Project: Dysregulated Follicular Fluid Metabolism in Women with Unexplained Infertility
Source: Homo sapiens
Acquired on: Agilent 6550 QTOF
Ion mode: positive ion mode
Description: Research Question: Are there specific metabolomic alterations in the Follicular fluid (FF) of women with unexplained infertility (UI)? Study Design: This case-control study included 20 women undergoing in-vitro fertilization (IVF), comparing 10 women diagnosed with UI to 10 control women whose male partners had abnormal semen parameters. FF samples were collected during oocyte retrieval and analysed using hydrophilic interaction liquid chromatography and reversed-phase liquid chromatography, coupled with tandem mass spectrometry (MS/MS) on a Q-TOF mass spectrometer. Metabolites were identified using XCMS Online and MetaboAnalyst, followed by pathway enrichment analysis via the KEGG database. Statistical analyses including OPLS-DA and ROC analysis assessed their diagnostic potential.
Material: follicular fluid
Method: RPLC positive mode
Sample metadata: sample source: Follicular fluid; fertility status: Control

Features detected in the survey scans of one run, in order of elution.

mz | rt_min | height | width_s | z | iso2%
104.069 | 4.64 | 1.4e4 | 17 | - | -
116.103 | 4.64 | 1.4e4 | 37 | - | -
226.141 | 4.64 | 1.2e4 | 24 | - | -
404.259 | 4.64 | 1.2e4 | 20 | 1 | -
190.085 | 4.64 | 9.3e3 | 38 | - | -
214.142 | 4.64 | 8.3e3 | 53 | - | -
122.079 | 4.64 | 8.3e3 | 17 | - | -
244.115 | 4.64 | 7.6e3 | 20 | - | -
254.091 | 4.64 | 5.0e3 | 16 | - | -
118.121 | 4.64 | 4.4e3 | 16 | - | -
268.208 | 4.64 | 3.4e3 | 16 | - | -
225.108 | 4.64 | 2.8e3 | 55 | - | -
369.185 | 4.64 | 2.7e3 | 21 | - | -
317.117 | 4.64 | 2.1e3 | 34 | - | -
106.069 | 4.64 | 1.7e3 | 54 | - | -
338.147 | 4.70 | 1.1e4 | 21 | 1 | -
295.148 | 4.70 | 9.8e3 | 30 | 1 | -
181.083 | 4.70 | 7.9e3 | 44 | - | -
175.093 | 4.70 | 6.6e3 | 24 | - | -
317.155 | 4.70 | 6.5e3 | 29 | 1 | -
112.111 | 4.70 | 5.9e3 | 27 | - | -
136.070 | 4.70 | 5.7e3 | 27 | - | -
318.223 | 4.70 | 5.7e3 | 21 | - | -
334.217 | 4.70 | 3.8e3 | 30 | - | -
293.133 | 4.70 | 3.8e3 | 61 | - | -
174.053 | 4.70 | 3.6e3 | 30 | - | -
311.142 | 4.70 | 3.5e3 | 31 | - | -
327.189 | 4.70 | 3.3e3 | 27 | - | -
278.140 | 4.70 | 3.2e3 | 17 | - | -
201.158 | 4.70 | 3.1e3 | 24 | - | -
235.175 | 4.70 | 3.0e3 | 20 | - | -
309.128 | 4.70 | 2.9e3 | 24 | - | -
318.186 | 4.70 | 2.1e3 | 34 | - | -
299.145 | 4.70 | 2.1e3 | 55 | - | -
168.105 | 4.70 | 1.9e3 | 50 | - | -
388.227 | 4.70 | 1.8e3 | 20 | - | -
224.080 | 4.76 | 1.8e4 | 20 | 1 | 33
125.014 | 4.76 | 1.3e4 | 20 | - | -
207.054 | 4.76 | 1.3e4 | 20 | - | -
243.117 | 4.76 | 1.2e4 | 30 | - | -
184.131 | 4.76 | 1.1e4 | 17 | - | -
206.172 | 4.76 | 1.1e4 | 20 | - | -
127.022 | 4.76 | 1.1e4 | 240 | - | -
189.099 | 4.76 | 9.9e3 | 21 | - | -
140.106 | 4.76 | 7.2e3 | 27 | - | -
416.208 | 4.76 | 6.3e3 | 17 | - | -
282.186 | 4.76 | 6.1e3 | 30 | - | -
153.125 | 4.76 | 6.0e3 | 109 | - | -
212.162 | 4.76 | 5.9e3 | 24 | - | -
421.163 | 4.76 | 5.8e3 | 17 | - | -
124.082 | 4.76 | 5.3e3 | 108 | - | -
131.068 | 4.76 | 4.9e3 | 81 | - | -
297.164 | 4.76 | 4.2e3 | 32 | - | -
268.113 | 4.76 | 2.9e3 | 24 | - | -
355.059 | 4.76 | 2.8e3 | 43 | - | -
148.073 | 4.76 | 2.5e3 | 20 | - | -
241.104 | 4.76 | 2.5e3 | 61 | - | -
177.032 | 4.76 | 2.1e3 | 197 | - | -
348.196 | 4.76 | 2.0e3 | 14 | - | -
198.153 | 4.76 | 1.9e3 | 25 | - | -
315.227 | 4.76 | 1.9e3 | 92 | - | -
163.035 | 4.76 | 1.8e3 | 128 | - | -
252.155 | 4.76 | 1.8e3 | 29 | - | -
222.145 | 4.76 | 1.6e3 | 26 | - | -
280.151 | 4.82 | 2.3e4 | 20 | - | -
518.310 | 4.82 | 1.6e4 | 35 | 1 | -
109.064 | 4.82 | 1.5e4 | 33 | - | -
298.218 | 4.82 | 1.3e4 | 38 | - | -
216.157 | 4.82 | 1.1e4 | 32 | - | -
348.230 | 4.82 | 6.4e3 | 43 | - | -
106.084 | 4.82 | 6.2e3 | 21 | - | -
217.133 | 4.82 | 5.6e3 | 27 | - | -
266.136 | 4.82 | 4.9e3 | 16 | - | -
320.201 | 4.82 | 4.4e3 | 32 | - | -
115.073 | 4.82 | 4.3e3 | 57 | - | -
209.052 | 4.82 | 4.2e3 | 17 | - | -
281.168 | 4.82 | 3.8e3 | 20 | - | -
353.189 | 4.82 | 3.8e3 | 60 | - | -
147.077 | 4.82 | 3.6e3 | 131 | - | -
316.100 | 4.82 | 3.6e3 | 23 | - | -
154.084 | 4.82 | 3.5e3 | 20 | - | -
504.295 | 4.82 | 3.2e3 | 32 | - | -
320.238 | 4.82 | 2.6e3 | 21 | - | -
141.135 | 4.82 | 2.5e3 | 13 | - | -
131.049 | 4.82 | 2.3e3 | 50 | - | -
325.122 | 4.82 | 1.9e3 | 16 | - | -
331.133 | 4.82 | 1.9e3 | 13 | - | -
344.203 | 4.87 | 3.5e4 | 16 | 1 | -
341.177 | 4.87 | 2.5e4 | 16 | - | -
159.078 | 4.87 | 1.6e4 | 26 | - | -
257.053 | 4.87 | 1.5e4 | 22 | - | -
273.092 | 4.87 | 1.2e4 | 19 | - | -
108.079 | 4.87 | 1.1e4 | 57 | - | -
511.209 | 4.87 | 6.2e3 | 35 | - | -
225.145 | 4.87 | 5.3e3 | 81 | - | -
302.112 | 4.87 | 5.0e3 | 25 | - | -
285.126 | 4.87 | 4.4e3 | 55 | - | -
447.178 | 4.87 | 4.4e3 | 13 | - | -
240.164 | 4.87 | 3.9e3 | 12 | - | -
279.035 | 4.87 | 3.6e3 | 23 | - | -
